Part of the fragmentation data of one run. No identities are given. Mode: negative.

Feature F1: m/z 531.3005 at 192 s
79.9564|6
95.9516|1
96.9592|43
531.3011|100

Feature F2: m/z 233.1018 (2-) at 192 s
79.9563|6
96.9592|100
120.0809|8
215.1557|3
233.1023|57

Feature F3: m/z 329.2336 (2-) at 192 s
96.9590|2
99.0803|1
120.9956|32
139.1118|2
171.1022|8
201.1135|1
211.1339|5
229.1445|4
311.2226|1
329.2340|100

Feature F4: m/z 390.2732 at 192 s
390.2741|100

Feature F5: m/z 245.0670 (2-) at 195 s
79.9562|5
96.9592|100
245.0669|24

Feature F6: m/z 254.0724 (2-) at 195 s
79.9564|4
81.9522|1
96.9591|51
240.1287|1
254.0728|100
411.1849|3

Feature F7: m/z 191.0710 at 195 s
92.0259|2
106.0415|8
107.0494|3
108.0209|1
119.0493|1
121.0287|8
131.0492|1
132.0577|1
145.0651|1
147.0809|27
173.0611|1
191.0712|100

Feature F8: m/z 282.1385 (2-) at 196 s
79.9564|3
95.9514|2
96.9591|9
273.1345|1
282.1390|100

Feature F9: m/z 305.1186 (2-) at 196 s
79.9558|3
93.0336|66
96.9591|21
121.0281|3
199.0765|8
209.0606|2
210.0683|2
211.0764|90
305.1212|100

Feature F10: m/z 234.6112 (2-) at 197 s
79.9563|2
96.9591|25
98.9546|1
234.6115|100
300.3284|1
328.1320|1
372.2632|3

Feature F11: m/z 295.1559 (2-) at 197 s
59.0127|3
94.0653|5
95.0368|8
96.0806|3
96.9592|5
97.0156|4
109.0523|5
120.0809|23
123.0683|4
124.0759|77
129.0181|4
134.0963|3
138.0551|4
164.0706|4
166.0870|5
213.1032|4
226.6138|3
242.1415|2
243.1509|3
245.1662|7
253.1711|8
255.1512|3
257.1665|64
287.1418|4
289.1565|46
295.1562|100
297.1617|4
378.2540|5
422.2466|14
466.2359|12

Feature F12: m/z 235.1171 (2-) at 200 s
79.9563|2
95.9511|1
96.9592|17
98.9550|6
98.9631|1
220.1479|1
235.1160|100
329.1470|1
371.2589|1
373.2714|1

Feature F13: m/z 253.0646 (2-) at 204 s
79.9563|15
80.9641|5
95.9507|1
96.9591|25
245.0860|1
253.0649|100
409.1700|2
425.1623|1

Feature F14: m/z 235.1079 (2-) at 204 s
79.9564|9
95.9512|5
96.9592|100
98.9551|14
329.1436|8
373.2734|4

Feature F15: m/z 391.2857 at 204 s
391.2863|100

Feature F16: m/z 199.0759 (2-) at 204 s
79.9564|47
93.0336|90
123.0443|2
155.1071|2
163.0759|13
199.0758|100
318.1840|16
319.1884|2

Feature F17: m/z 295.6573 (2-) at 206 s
59.0126|2
94.0652|4
95.0369|7
96.0806|3
97.0160|3
109.0530|2
112.0393|2
120.0810|18
121.0846|5
123.0684|3
124.0760|63
125.0797|17
134.0967|2
138.0551|3
164.0713|4
166.0872|3
213.1033|2
227.1170|2
243.1503|3
245.1664|6
246.1700|4
253.1715|4
254.1749|4
257.1664|34
258.1696|32
287.1409|3
288.1431|3
289.1565|26
290.1596|24
295.6578|100
378.2548|2
379.2587|5
422.2439|3
423.2493|11
466.2337|3
467.2378|9

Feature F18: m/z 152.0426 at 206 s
92.0262|3
93.0290|8
95.0128|2
96.0162|4
108.0209|1
109.0241|5
136.0155|3
137.0193|29
152.0429|100

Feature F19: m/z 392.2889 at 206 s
392.2899|100

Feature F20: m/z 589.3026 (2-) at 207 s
94.0651|2
95.0367|6
96.0809|2
97.0157|1
105.0570|2
109.0523|3
120.0810|39
122.0601|1
123.0683|2
124.0759|22
134.0964|2
136.0755|1
152.0709|2
164.0712|9
223.1232|1
243.1505|17
245.1658|5
251.1558|5
253.1718|10
255.1510|6
257.1661|10
287.1410|3
289.1563|15
341.1519|6
348.2101|1
376.2403|21
377.2477|2
378.2565|2
420.2303|9
421.2387|2
501.3251|1
545.3127|7
589.3047|100

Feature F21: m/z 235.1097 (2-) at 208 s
79.9564|9
95.9512|7
96.9591|100
98.9551|4
329.1439|10
373.2742|4

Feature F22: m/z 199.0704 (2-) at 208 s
79.9564|76
93.0336|100
95.0492|2
155.1071|2
163.0759|23

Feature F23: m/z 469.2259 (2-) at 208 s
79.9564|5
96.9592|82
469.2275|100

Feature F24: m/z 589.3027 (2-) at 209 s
94.0649|1
95.0367|5
96.0808|3
97.0155|1
105.0572|2
109.0523|3
120.0810|42
122.0599|1
123.0681|1
124.0759|23
134.0966|2
136.0757|1
152.0708|2
164.0712|10
223.1245|2
241.1353|1
243.1505|19
245.1664|7
251.1555|6
252.1643|1
253.1715|10
255.1507|6
257.1662|11
287.1405|3
289.1564|17
297.1610|1
341.1498|5
348.2082|1
376.2401|24
377.2456|2
378.2555|2
420.2300|10
421.2381|2
501.3261|2
545.3148|8
589.3046|100

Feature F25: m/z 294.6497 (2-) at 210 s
94.0647|7
95.0367|11
97.0155|6
109.0519|5
120.0811|33
121.0841|6
123.0683|25
124.0761|100
125.0794|16
138.0550|7
166.0862|4
233.1157|11
243.1502|9
244.1533|5
245.1656|8
253.1708|12
254.1746|7
255.1510|17
256.1544|15
257.1662|46
258.1694|5
287.1407|15
288.1453|11
289.1565|35
290.1591|6
294.6498|71
341.1518|14
342.1558|22
376.2393|12
377.2438|37
378.2531|7
420.2303|7
421.2334|26
422.2458|11
465.2268|8
466.2333|14

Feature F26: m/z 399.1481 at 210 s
79.9564|44
80.9641|3
96.9592|2
150.0681|2
163.0758|6
243.0338|3
319.1916|2
399.1487|100

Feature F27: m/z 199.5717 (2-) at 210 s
79.9564|100
80.9558|5
81.9521|9
93.0336|15
94.0369|14
130.0863|2
155.1067|2
163.0759|17
164.0794|16
199.5715|45
318.1848|5
319.1878|33

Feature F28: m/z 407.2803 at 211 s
69.0336|1
407.2810|100

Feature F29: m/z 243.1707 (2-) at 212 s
59.0127|11
79.9564|9
96.9591|78
98.9546|2
116.0709|2
130.0864|12
178.9869|3
199.1814|16
220.1118|3
225.1134|12
243.1717|100

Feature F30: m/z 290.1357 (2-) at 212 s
79.9563|3
80.9640|1
95.9513|2
96.9591|6
281.1310|3
290.1365|100
518.2715|1

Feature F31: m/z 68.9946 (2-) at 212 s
68.9947|100

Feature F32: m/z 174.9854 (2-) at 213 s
68.9947|61
112.9847|100

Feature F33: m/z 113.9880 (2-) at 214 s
68.9947|100
69.9981|98
113.9881|11

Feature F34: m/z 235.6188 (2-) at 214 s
79.9563|1
95.9514|1
96.9592|15
98.9552|1
235.6194|100
329.1440|1
330.1467|1
374.2800|1

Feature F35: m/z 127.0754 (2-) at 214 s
127.0757|100

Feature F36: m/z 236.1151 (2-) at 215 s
79.9562|1
81.9523|1
95.9513|1
96.9591|8
98.9551|9
98.9630|2
236.1184|100
331.1425|1

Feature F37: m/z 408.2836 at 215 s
69.0336|1
408.2847|100

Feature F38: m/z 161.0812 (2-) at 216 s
55.0178|3
57.0335|22
59.0490|2
72.9921|1
76.0082|1
83.0863|1
99.0075|2
101.0236|7
143.0708|1
159.0646|1
161.0814|100

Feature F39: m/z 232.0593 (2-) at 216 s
79.9563|6
96.9592|49
232.0595|100

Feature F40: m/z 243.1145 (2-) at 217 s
59.0128|3
79.9564|3
96.9591|19
98.9546|1
130.0861|1
178.9870|3
199.1816|1
225.1134|1
243.1152|100
345.1389|1
389.2695|1
427.2175|4

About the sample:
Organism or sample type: Homo sapiens
Acquired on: Thermo Q Exactive HF hybrid Orbitrap
This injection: clinical group: peanut allergic; time: infancy; material: feces; allergic infant: Allergic infant; chromatography: HILIC; SeQuant ZIC-pHILIC (150 x 2.1 mm,5um)
Data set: Stool global metabolite levels in peanut allergy (Part 2)
Repository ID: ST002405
